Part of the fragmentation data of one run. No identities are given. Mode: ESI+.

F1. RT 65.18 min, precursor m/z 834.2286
m/z	Abund
827.3846	0.220
820.6481	0.387
791.5851	0.150
790.6083	0.935
775.7379	0.394
774.7570	0.414
773.8140	0.804
763.9250	0.230
747.6777	1.000
747.0608	0.316
692.4764	0.232
637.6328	0.295
621.6561	0.144
551.5173	0.279
549.4080	0.227
548.5073	0.282
547.3789	0.156
496.4236	0.165
471.5381	0.146
463.3423	0.200
185.2048	0.465
184.0477	0.556

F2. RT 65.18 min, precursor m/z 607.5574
m/z	Abund
607.5568	0.146
267.2646	0.059
249.2542	0.033
165.1614	0.022
151.1460	0.043
137.1306	0.131
125.1307	0.028
123.1152	0.326
111.1154	0.190
110.1032	0.033
109.0998	0.662
97.1000	0.405
96.0876	0.039
95.0844	1.000
93.0687	0.020

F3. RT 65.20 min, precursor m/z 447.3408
m/z	Abund
430.9604	0.231
429.4246	0.346
416.8861	0.042
387.1376	0.073
371.3102	0.034
361.3811	0.046
357.2914	0.022
353.3395	0.054
335.3809	0.069
331.2723	0.028
307.2522	0.218
289.1577	1.000
287.8808	0.036
277.0954	0.025
220.1459	0.042
207.9820	0.033
207.1365	0.041
195.0016	0.025
177.2127	0.030
173.1179	0.031
141.1092	0.435

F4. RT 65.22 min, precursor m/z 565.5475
m/z	Abund
565.5475	1.000
327.3326	0.038
310.3066	0.167
309.3221	0.042
299.3005	0.052
297.2744	0.375
282.2744	0.196
257.2437	0.197
239.2333	0.427
221.2240	0.091
151.1450	0.059
141.1614	0.068
137.1304	0.113
127.1464	0.070
125.1306	0.069
123.1152	0.334
113.1310	0.129
111.1152	0.164
109.0997	0.497
99.1157	0.222
97.0999	0.450
95.0843	0.708

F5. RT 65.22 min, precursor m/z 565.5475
m/z	Abund
548.4878	0.057
547.8298	0.055
547.0702	0.070
327.3953	0.051
310.1225	0.049
309.2000	1.000
299.1683	0.032
297.2809	0.355
291.2992	0.465
281.3187	0.101
257.2505	0.057
253.2821	0.446
239.1793	0.165
211.2576	0.086
197.1647	0.146
183.1538	0.265
169.0844	0.250
155.1334	0.196
151.1437	0.043
141.1566	0.168
127.1389	0.121
113.1083	0.073

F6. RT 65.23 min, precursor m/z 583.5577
m/z	Abund
574.4734	0.527
566.5042	0.134
565.2957	1.000
555.3080	0.701
549.7719	0.214
547.4947	0.309
534.8040	0.164
533.4209	0.213
503.5423	0.321
490.4680	0.223
483.2341	0.097
482.2159	0.170
452.4285	0.093
446.3000	0.196
412.3593	0.313
409.1453	0.092
401.0256	0.265
389.4056	0.231
358.9806	0.130
319.1917	0.102
311.2905	0.266
283.2548	0.486

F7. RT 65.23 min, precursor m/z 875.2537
m/z	Abund
857.2849	0.136
832.6870	0.136
831.6799	0.271
817.8783	0.034
816.7198	0.482
815.6687	1.000
751.4929	0.027
734.6947	0.139
733.6429	0.268
692.7327	0.024
691.6475	0.038
689.7260	0.023
674.4692	0.020
647.0103	0.024
601.6637	0.030
593.3271	0.021
493.5041	0.032
492.4944	0.059
184.0571	0.058

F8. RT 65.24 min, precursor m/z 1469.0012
m/z	Abund
1451.7405	0.417
1450.5220	0.245
1432.8457	0.298
1426.2731	0.324
1406.7222	0.189
1374.7139	0.141
1251.2253	0.183
1042.7830	0.159
901.4474	0.141
897.6025	0.717
895.5343	0.470
892.3479	0.262
879.6962	0.686
876.6493	0.269
871.6272	0.970
869.5842	1.000
865.6115	0.224
843.6136	0.199
827.5544	0.156
720.5834	0.146
601.6067	0.145
575.4815	0.352

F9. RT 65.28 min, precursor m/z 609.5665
m/z	Abund
609.5632	1.000
269.2713	0.028
268.2679	0.073
267.2642	0.052
250.2571	0.021
249.2541	0.019
179.1762	0.011
152.1490	0.015
151.1458	0.026
138.1340	0.036
137.1306	0.068
125.1309	0.021
124.1185	0.071
123.1152	0.138
112.1187	0.044
111.1154	0.090
110.1031	0.107
109.0998	0.252
98.1033	0.067
97.1000	0.188
96.0877	0.146
95.0844	0.377

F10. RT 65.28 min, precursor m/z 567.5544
m/z	Abund
567.5550	1.000
299.2799	0.117
298.2782	0.186
297.2738	0.112
258.2468	0.104
257.2449	0.051
240.2369	0.217
239.2324	0.135
137.1301	0.091
124.1182	0.090
123.1152	0.150
113.1305	0.085
112.1181	0.058
111.1155	0.084
110.1028	0.091
109.0997	0.268
100.1187	0.052
99.1154	0.148
98.1032	0.059
97.0999	0.234
96.0875	0.142
95.0843	0.341

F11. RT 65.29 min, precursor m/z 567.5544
m/z	Abund
537.3526	0.272
531.6085	0.435
512.3155	0.253
511.4037	1.000
479.9741	0.275
339.2979	0.239
298.3016	0.276
297.2288	0.489
291.3077	0.211
258.2111	0.840
254.2993	0.650
245.0096	0.249
240.2181	0.892
208.2450	0.296
199.2282	0.373
197.2369	0.647
185.1297	0.285
184.1760	0.271
156.1288	0.455
152.1184	0.274
141.0910	0.768
128.1437	0.367

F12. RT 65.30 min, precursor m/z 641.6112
m/z	Abund
624.6271	0.342
623.5903	1.000
607.2574	0.109
600.5380	0.136
597.3699	0.094
539.6609	0.261
511.5403	0.092
509.7840	0.104
435.1981	0.214
385.1952	0.137
344.1953	0.112
325.2332	0.162
309.2710	0.120
307.1914	0.235
297.2151	0.108
291.1744	0.164
284.1718	0.138
281.1780	0.150
271.3004	0.226
253.1026	0.084
145.1245	0.188
131.1109	0.087

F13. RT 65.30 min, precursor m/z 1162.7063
m/z	Abund
1145.9469	0.114
1144.9491	1.000
1143.8459	0.216
1128.6918	0.103
1121.4816	0.213
1082.7515	0.247
1058.4987	0.185
1041.6639	0.213
1022.7461	0.594
998.8074	0.115
978.8262	0.132
934.8464	0.156
839.6812	0.084
822.7162	0.119
816.9203	0.139
771.7264	0.114
735.5835	0.093
651.3864	0.139
557.1376	0.100
436.2051	0.085
395.3668	0.085
297.1883	0.088

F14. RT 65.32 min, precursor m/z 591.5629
m/z	Abund
591.5619	0.364
351.3208	0.055
335.3279	0.038
297.2743	0.047
293.2799	0.075
275.2691	0.036
239.2335	0.054
179.1763	0.020
177.1606	0.023
165.1607	0.025
151.1460	0.041
149.1300	0.040
137.1306	0.061
135.1149	0.071
125.1308	0.107
123.1152	0.136
121.0993	0.087
111.1153	0.575
109.0997	0.228
99.1152	0.026
97.0999	1.000
95.0843	0.311

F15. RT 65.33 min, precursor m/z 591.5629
m/z	Abund
351.3531	0.086
349.2172	0.058
335.3553	1.000
317.2733	0.431
309.2538	0.065
307.2924	0.063
297.3721	0.070
293.3355	0.065
281.2577	0.264
265.2902	0.048
225.2321	0.107
219.2533	0.051
207.1688	0.050
205.1583	0.076
193.1398	0.060
191.2106	0.048
163.1425	0.051
151.0766	0.070
149.1300	0.061
141.1318	0.048
137.0197	0.069
135.0806	0.057

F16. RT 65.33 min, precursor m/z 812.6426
m/z	Abund
627.5246	0.041
605.5412	0.084
474.3636	0.110
449.3914	0.080
423.3766	0.175
421.3623	0.120
395.3459	0.034
390.2707	0.021
376.3892	0.063
367.3152	0.069
339.2844	0.716
207.9949	0.328
184.0705	1.000
149.1293	0.023
135.1146	0.029
124.9977	0.021
123.1152	0.026
121.0994	0.039
120.9643	0.062
109.0996	0.036
97.0998	0.039
95.0843	0.044

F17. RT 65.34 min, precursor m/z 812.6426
m/z	Abund
795.7014	0.105
794.6624	0.672
771.7286	0.072
753.6057	0.731
752.6603	0.170
730.2832	0.099
725.5684	0.338
714.7085	0.334
650.5880	0.076
632.7717	0.064
627.6129	0.167
605.6222	0.306
559.4987	0.061
548.4204	0.059
488.0381	0.198
474.3528	1.000
449.4748	0.071
420.3712	0.073
390.4031	0.175
364.3888	0.137
207.9014	0.409
183.9813	0.402

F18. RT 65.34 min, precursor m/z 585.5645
m/z	Abund
576.1609	0.259
568.2583	0.764
567.2679	1.000
566.4449	0.314
556.6042	0.211
549.2589	0.511
527.8893	0.193
525.2831	0.110
439.3721	0.664
433.1353	0.330
412.4545	0.491
400.6774	0.305
359.6735	0.168
326.7152	0.112
304.1721	0.324
281.1506	0.229
273.1746	0.402
258.0575	0.362
221.2033	0.311
205.1095	0.255
179.1548	0.247
156.1255	0.129

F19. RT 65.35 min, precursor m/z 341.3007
m/z	Abund
337.9708	0.080
323.1975	0.055
285.2503	1.000
268.2855	0.026
267.2934	0.413
249.2344	0.080
248.2686	0.023
207.0714	0.096
191.1354	0.035
187.0941	0.056
154.1107	0.022
151.0834	0.068
138.1017	0.020
137.1120	0.080
122.0408	0.035
111.1498	0.141
109.1472	0.053
99.1272	0.024
81.0560	0.054

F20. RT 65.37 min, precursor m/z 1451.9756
m/z	Abund
1434.0980	0.282
1429.4119	0.232
1417.3270	0.156
1415.4331	0.175
1392.4648	0.288
1390.6656	0.158
1125.9452	0.153
1124.8333	0.187
891.5641	0.188
879.7173	0.121
878.6973	0.362
877.6079	1.000
876.5740	0.878
875.5442	0.144
852.4854	0.236
851.6307	0.163
850.6746	0.604
849.6517	0.660
848.5913	0.273
603.6694	0.412
577.6018	0.129
575.8185	0.179

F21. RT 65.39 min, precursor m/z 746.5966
m/z	Abund
730.6455	0.042
729.8657	0.032
728.4814	0.034
727.7860	0.039
703.5355	0.057
691.2402	0.043
687.5857	0.058
658.7622	0.021
607.9758	0.026
606.5413	0.045
605.7061	0.024
601.7348	0.039
599.3450	0.035
593.6526	0.037
564.0809	0.020
559.6930	0.029
482.3848	0.020
463.3678	0.023
185.0399	0.160
183.9724	1.000

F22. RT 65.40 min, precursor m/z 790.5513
m/z	Abund
464.2054	0.176
463.2017	0.237
462.1952	0.041
461.1868	0.032
224.9755	0.050
186.0749	0.060
185.0742	0.159
184.0705	1.000
124.9977	0.020

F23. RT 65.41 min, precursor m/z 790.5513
m/z	Abund
772.6388	0.673
759.5303	0.140
731.6792	0.257
728.4718	0.100
711.5590	0.075
709.2683	0.304
666.7003	0.589
605.7055	0.259
564.4813	0.138
552.4397	0.194
534.2181	0.147
533.5830	0.177
518.4724	1.000
492.3640	0.141
465.3581	0.160
464.2394	0.546
463.1769	0.982
462.3799	0.139
461.1979	0.422
450.0909	0.100
184.8654	0.176
184.1688	0.768

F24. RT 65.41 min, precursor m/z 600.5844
m/z	Abund
264.2614	0.076
263.2344	0.093
250.2489	0.261
163.1445	0.074
161.1301	0.115
149.1308	0.086
147.1144	0.137
137.1302	0.073
135.1148	0.235
133.0995	0.212
123.1152	0.314
121.0993	0.237
119.0841	0.162
110.1028	0.102
109.0997	0.489
107.0842	0.291
105.0681	0.107
97.0999	0.169
96.0880	0.130
95.0843	1.000
93.0687	0.331
91.0532	0.179

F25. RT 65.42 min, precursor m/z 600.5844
m/z	Abund
586.8124	0.489
583.3989	1.000
581.7806	0.181
564.2190	0.331
544.5467	0.346
541.3149	0.189
527.7035	0.358
509.6173	0.234
501.1861	0.186
484.8495	0.196
339.4052	0.281
321.2832	0.607
319.3626	0.412
301.1458	0.481
279.3484	0.199
266.1983	0.242
264.3238	0.525
263.2894	0.189
250.3004	0.314
177.0832	0.229
175.1977	0.258
161.1026	0.191

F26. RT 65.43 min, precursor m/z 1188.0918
m/z	Abund
1178.8933	0.370
1171.1301	0.906
1169.9712	1.000
1156.4736	0.349
1129.6937	0.296
1114.5696	0.506
1102.0527	0.349
1000.7172	0.316
998.1036	0.405
935.3909	0.259
909.5166	0.306
894.8794	0.369
876.1361	0.265
845.8466	0.605
837.6869	0.339
832.0126	0.291
822.6487	0.245
814.1217	0.582
597.5231	0.494
441.4161	0.280
369.1375	0.250
361.2088	0.242

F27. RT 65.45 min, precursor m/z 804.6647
m/z	Abund
786.6487	0.024
186.0607	0.112
184.9859	0.291
184.0254	1.000

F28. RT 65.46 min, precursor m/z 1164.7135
m/z	Abund
1149.8262	0.151
1147.1136	1.000
1146.1637	0.667
1135.7803	0.125
1122.2382	0.186
1120.9968	0.210
1106.2401	0.354
1104.5653	0.392
1096.5071	0.238
962.0480	0.151
925.1483	0.144
880.6090	0.173
879.2859	0.179
859.8373	0.154
844.2269	0.133
796.6361	0.153
713.4990	0.149
698.4741	0.144
617.7032	0.145
560.8887	0.132
547.4469	0.120
311.3183	0.173

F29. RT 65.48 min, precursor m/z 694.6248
m/z	Abund
678.4744	0.041
677.6436	0.731
676.5674	0.150
660.2492	0.042
659.6171	1.000
636.4163	0.020
634.5773	0.020
423.3542	0.116
421.3807	0.147
395.3461	0.467
393.3194	0.042
367.3347	0.037
341.2321	0.070
339.2793	0.411
313.2811	0.147
311.2330	0.128
183.9916	0.023

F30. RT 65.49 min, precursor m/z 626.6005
m/z	Abund
618.2069	0.119
609.4482	0.156
608.5652	1.000
607.0253	0.093
584.9327	0.329
583.5461	0.112
568.9469	0.204
568.2492	0.285
567.3070	0.252
566.4640	0.162
501.5409	0.099
497.5291	0.104
450.8813	0.098
433.0006	0.141
387.4392	0.130
358.4418	0.119
354.4270	0.116
344.3990	0.102
340.2930	0.228
339.3343	0.166
287.1995	0.100
283.2078	0.117

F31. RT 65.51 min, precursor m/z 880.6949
m/z	Abund
871.1118	0.030
863.7172	0.052
862.7159	0.170
837.5519	0.063
822.5618	0.099
821.7156	1.000
793.4270	0.030
739.7716	0.089
697.8602	0.186
648.4156	0.040
641.4568	0.030
613.3911	0.030
600.5776	0.049
598.5470	0.085
597.5100	0.038
594.6060	0.033
593.5269	0.033
526.3707	0.037
523.5425	0.037
261.9859	0.028
185.1174	0.207
184.0193	0.968

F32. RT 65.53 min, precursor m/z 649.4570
m/z	Abund
593.4850	0.535
592.5046	0.183
537.4228	0.033
443.3388	0.935
442.3446	1.000
441.3865	0.336
387.2868	0.086
386.3047	0.112
385.3558	0.056
349.3236	0.032
348.2368	0.077
347.1997	0.042

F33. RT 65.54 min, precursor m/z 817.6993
m/z	Abund
808.3513	0.027
799.8976	0.187
761.5819	0.045
758.6572	0.113
757.5603	0.026
730.5964	0.028
693.9567	0.032
676.9010	0.070
675.6761	0.038
671.7474	0.033
660.6744	0.024
582.6747	0.023
565.5536	0.027
532.8387	0.020
491.2573	0.029
490.2956	0.045
186.0089	0.044
185.1540	0.044
183.9901	1.000

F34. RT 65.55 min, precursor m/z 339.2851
m/z	Abund
339.2846	1.000
265.2490	0.079
247.2385	0.068
177.1605	0.044
165.1613	0.040
163.1458	0.076
153.1251	0.054
149.1303	0.169
139.1097	0.076
137.1305	0.039
135.1149	0.357
125.0944	0.067
123.1152	0.118
121.0995	0.396
111.1153	0.124
111.0789	0.076
109.0997	0.321
107.0841	0.158
97.0999	0.379
97.0636	0.087
95.0843	0.478
93.0687	0.172

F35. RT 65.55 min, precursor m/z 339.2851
m/z	Abund
283.3479	0.045
266.1487	0.040
265.1799	1.000
263.2302	0.021
247.2832	0.581
205.1696	0.028
195.1971	0.028
177.1675	0.127
171.1203	0.054
167.1615	0.021
163.1063	0.063
153.1132	0.048
149.1291	0.093
139.1074	0.080
135.1582	0.198
123.0886	0.043
121.1046	0.154
111.0643	0.057
108.9847	0.098
97.1185	0.057
81.0526	0.043
78.9977	0.039

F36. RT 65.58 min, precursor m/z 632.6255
m/z	Abund
615.6190	0.044
369.3867	0.029
283.2787	0.155
282.2753	0.211
265.2685	0.741
264.2650	1.000
253.2686	0.088
252.2653	0.138
109.0998	0.020
95.0844	0.029

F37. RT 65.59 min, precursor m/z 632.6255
m/z	Abund
616.3034	0.027
615.6212	1.000
603.7034	0.122
369.4247	0.041
368.4126	0.027
283.2473	0.031
282.2364	0.045
265.2410	0.335
264.2727	0.422

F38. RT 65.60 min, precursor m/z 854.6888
m/z	Abund
845.0590	0.081
837.5392	0.101
836.8625	0.094
798.2566	0.064
795.6809	0.364
781.1736	0.045
742.5184	0.044
713.7710	0.073
671.7744	0.055
669.6637	0.040
648.4130	0.089
647.5634	0.044
646.4210	0.054
616.6143	0.044
602.4679	0.054
598.5684	0.095
589.9974	0.043
504.5228	0.040
476.3324	0.038
340.3565	0.058
186.1502	0.039
184.0411	1.000

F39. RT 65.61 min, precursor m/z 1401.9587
m/z	Abund
1342.2837	0.023
756.3408	0.024
755.3798	1.000
754.3965	0.274
753.4329	0.125

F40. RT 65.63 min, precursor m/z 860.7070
m/z	Abund
860.6974	1.000
843.7906	0.125
842.8713	0.114
842.1345	0.090
818.6021	0.048
817.7549	0.583
803.4951	0.041
801.6522	0.221
800.8983	0.065
775.7688	0.040
737.5582	0.042
736.8048	0.051
709.5139	0.084
664.7667	0.036
645.8909	0.091
608.5946	0.060
577.2264	0.041
546.5199	0.037
520.3864	0.042
476.4967	0.138
471.3536	0.043
184.0264	0.180

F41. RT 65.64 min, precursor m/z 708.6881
m/z	Abund
693.4392	0.239
692.5016	0.381
691.5321	1.000
690.6039	0.425
663.4105	0.914
653.4452	0.120
650.6461	0.226
649.6256	0.149
632.8041	0.167
585.6229	0.336
583.5131	0.154
582.5133	0.308
581.4003	0.236
579.4869	0.136
565.5774	0.106
563.6506	0.286
521.5082	0.092
445.2947	0.104
439.4402	0.319
437.2831	0.161
411.3465	0.160
184.1808	0.124

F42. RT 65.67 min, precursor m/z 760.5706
m/z	Abund
743.5103	0.032
742.7910	0.146
741.9139	0.078
724.6967	0.026
716.2290	0.031
700.6986	0.022
685.0924	0.027
636.6929	0.038
605.4436	0.030
599.7201	0.034
564.8511	0.026
504.4685	0.025
496.5664	0.031
492.4919	0.031
476.4947	0.026
475.4517	0.040
392.3080	0.033
184.0074	1.000

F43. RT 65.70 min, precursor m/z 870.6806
m/z	Abund
852.8071	0.218
852.0400	0.095
844.4558	0.066
843.4708	0.980
814.4930	1.000
811.6730	0.246
810.6663	0.072
791.2097	0.063
788.6851	0.093
754.7986	0.057
617.6099	0.074
616.6453	0.067
615.7203	0.057
606.5121	0.073
588.5861	0.080
574.4038	0.065
549.4722	0.069
546.3292	0.190
545.3557	0.108
492.4758	0.094
464.4078	0.070
184.0227	0.784

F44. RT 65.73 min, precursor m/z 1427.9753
m/z	Abund
1411.1733	0.323
1368.0516	0.617
1364.6747	0.270
1278.0802	0.250
1269.9237	0.404
1230.4739	0.385
1229.6683	0.382
1068.2385	0.353
1005.8406	0.275
879.6010	0.426
878.5735	0.196
854.5411	0.318
852.5907	0.636
851.6932	0.813
850.5049	1.000
833.5972	0.435
826.6011	0.389
824.3146	0.272
579.4760	0.327
577.3760	0.211
576.7009	0.695
378.4022	0.285

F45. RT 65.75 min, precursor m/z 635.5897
m/z	Abund
617.6337	0.531
393.3301	0.060
369.3870	0.116
368.3825	0.059
286.3046	0.059
284.2785	0.126
283.2784	0.189
282.2761	0.091
269.3000	0.243
268.2959	0.342
267.2857	0.148
266.2699	0.600
265.2680	1.000
264.2646	0.536
254.2728	0.075
253.2687	0.132
252.2666	0.042
135.1136	0.041
111.1157	0.075
109.0996	0.061
97.1000	0.112
95.0845	0.086

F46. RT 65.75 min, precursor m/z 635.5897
m/z	Abund
618.8189	0.023
617.7864	1.000
615.9230	0.042
605.8300	0.046
393.3283	0.133
369.4011	0.035
285.3015	0.021
277.1689	0.021
268.1651	0.028
267.2563	0.026
266.2004	0.177
265.2713	0.153
264.2917	0.103

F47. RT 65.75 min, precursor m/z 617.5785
m/z	Abund
368.3829	0.207
319.2932	0.103
314.8963	0.310
301.2849	0.105
268.2954	0.141
266.2824	0.184
265.2672	0.295
264.2648	0.092
163.1462	0.094
161.1302	0.126
149.1306	0.097
147.1153	0.099
135.1149	0.215
133.0991	0.093
123.1151	0.274
121.0995	0.288
111.1154	0.451
109.0998	0.661
107.0841	0.129
97.1000	1.000
95.0843	0.760
93.0687	0.178

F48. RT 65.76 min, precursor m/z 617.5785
m/z	Abund
600.5668	0.108
599.6312	0.510
377.3899	0.357
375.3417	0.481
363.3996	0.097
361.3339	0.251
357.3789	0.069
335.2870	0.161
319.3335	0.269
307.2970	0.224
301.2785	0.657
299.3234	0.066
296.9017	0.074
281.2515	1.000
273.2262	0.092
263.2693	0.234
225.2396	0.335
183.1870	0.121
169.2183	0.106
165.0744	0.076
155.1039	0.136
141.0774	0.070

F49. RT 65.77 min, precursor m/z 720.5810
m/z	Abund
703.6068	0.102
702.6248	0.045
685.6304	0.136
594.3937	0.122
593.3982	0.071
580.4102	0.054
579.4849	0.065
423.3726	0.024
184.0186	1.000

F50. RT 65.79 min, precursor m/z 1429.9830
m/z	Abund
1412.3157	0.816
1385.8842	0.294
1382.2668	0.240
1373.1653	0.209
1355.1726	0.288
1351.2739	0.302
1294.5973	0.361
1292.6174	0.494
1154.6136	0.262
904.0065	0.363
883.4661	0.307
879.6843	0.692
852.4609	0.469
809.8834	0.281
801.0592	0.271
797.9064	0.264
776.4171	0.345
748.7304	0.265
647.6714	0.262
603.6246	1.000
600.6927	0.251
574.3168	0.216

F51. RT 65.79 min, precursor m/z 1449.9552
m/z	Abund
875.4613	0.025
849.4526	0.026
603.5243	0.067
601.5104	0.396
575.4949	0.406
573.4792	0.062
274.9652	1.000
265.2489	0.050
263.2329	0.020
256.9550	0.115
237.2177	0.024
194.9996	0.024
176.9895	0.036
149.1301	0.020
135.1150	0.043
121.0995	0.035
109.0997	0.034
95.0844	0.055

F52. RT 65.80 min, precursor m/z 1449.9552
m/z	Abund
877.5195	0.149
876.3884	0.049
875.4980	1.000
857.5074	0.046
850.2618	0.046
849.4562	0.937
847.5115	0.157
831.5983	0.040
603.5558	0.057
601.5585	0.347
575.5618	0.327
573.5227	0.054

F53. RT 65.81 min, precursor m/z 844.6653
m/z	Abund
826.3713	0.198
817.0710	0.104
814.7030	0.182
788.6143	0.213
785.7861	0.208
759.5475	0.119
659.9055	0.115
636.8987	0.172
635.4388	0.251
593.1029	0.287
587.7313	0.095
577.8503	0.171
515.6218	0.106
490.5907	0.156
478.4068	0.130
464.4815	0.135
462.3517	0.184
452.4001	0.121
404.4299	0.389
397.1505	0.103
278.2241	0.101
184.1167	1.000

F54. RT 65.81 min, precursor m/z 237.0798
m/z	Abund
237.0802	0.027
195.0333	0.834
152.9871	0.029
134.9768	0.101
116.9665	1.000

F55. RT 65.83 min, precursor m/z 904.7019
m/z	Abund
886.6096	0.160
861.9930	0.107
846.7094	0.039
845.7970	0.382
823.0073	0.039
776.5540	0.040
763.7964	0.123
762.7854	0.039
721.6980	0.043
715.4199	0.041
710.6097	0.234
648.6840	0.045
619.7802	0.078
618.8708	0.066
617.6556	0.041
592.5722	0.075
591.6392	0.042
551.8249	0.045
520.5129	0.107
464.4432	0.043
283.3552	0.038
184.0495	1.000

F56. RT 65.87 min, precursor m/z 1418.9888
m/z	Abund
1401.4688	0.487
1400.3519	0.246
1392.2971	0.191
1379.0476	0.159
1315.3284	0.625
1298.6183	0.412
1243.8013	1.000
1198.5243	0.170
1177.8229	0.229
1043.0531	0.197
1006.1565	0.523
984.0186	0.157
964.7747	0.178
954.7715	0.240
938.7423	0.161
931.7545	0.162
918.8136	0.338
906.1394	0.501
863.8796	0.199
601.3511	0.171
577.6544	0.380
469.2366	0.333

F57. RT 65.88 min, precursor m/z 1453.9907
m/z	Abund
1436.3544	0.129
881.5190	0.103
880.5234	0.170
879.6128	0.820
878.5144	0.989
877.5439	1.000
876.4702	0.509
875.6899	0.145
853.5139	0.253
852.6141	0.889
851.6010	0.968
850.4818	0.771
849.5530	0.400
848.7958	0.195
604.4797	0.097
603.5673	0.288
602.5332	0.378
601.5743	0.153
578.6332	0.147
577.5558	0.115
576.5291	0.436
575.5187	0.253

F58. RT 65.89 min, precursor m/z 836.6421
m/z	Abund
793.5917	0.163
777.5734	0.277
673.6387	0.084
653.6002	0.329
476.3788	0.477
378.4041	0.331
361.2688	1.000
292.2964	0.093
269.2227	0.106
203.1763	0.196
184.0706	0.804
164.0061	0.179
146.9796	0.309
133.0991	0.119
129.0529	0.148
121.0995	0.121
120.9644	0.131
119.0840	0.145
107.0842	0.085
105.0685	0.091
95.0844	0.143
93.0687	0.129

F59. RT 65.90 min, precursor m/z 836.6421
m/z	Abund
819.6582	0.131
818.7544	0.158
816.9935	0.059
806.7885	0.085
793.6495	0.437
786.0776	0.097
778.9020	0.065
777.6556	1.000
695.8719	0.066
683.5021	0.082
676.1562	0.052
674.8175	0.149
658.9016	0.082
656.7253	0.874
591.7572	0.057
511.2475	0.062
507.2346	0.051
499.4946	0.069
492.3409	0.049
476.4172	0.079
320.2537	0.069
255.1192	0.051

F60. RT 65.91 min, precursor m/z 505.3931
m/z	Abund
352.9800	0.162
187.0399	0.137
144.9277	0.170
137.1307	0.161
136.0567	0.141
123.1153	0.388
109.0998	0.402
108.0430	1.000
95.0844	0.320
91.1162	0.129

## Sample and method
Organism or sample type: Homo sapiens
Instrument: LTQ Orbitrap Velos
Study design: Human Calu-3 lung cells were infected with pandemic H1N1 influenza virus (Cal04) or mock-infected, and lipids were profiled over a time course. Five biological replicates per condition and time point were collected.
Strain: Calu-3
Extract: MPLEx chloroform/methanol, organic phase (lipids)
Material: cultured lung cells, lipid extract
Method: lipidomics LC-MS/MS, positive mode, C18 column, LTQ Orbitrap Velos
Time: 12 h
Treatment: pandemic H1N1 influenza virus (Cal04)
Dataset: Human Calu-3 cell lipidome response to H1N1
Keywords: omics, lipidomics, H7N9
Accession: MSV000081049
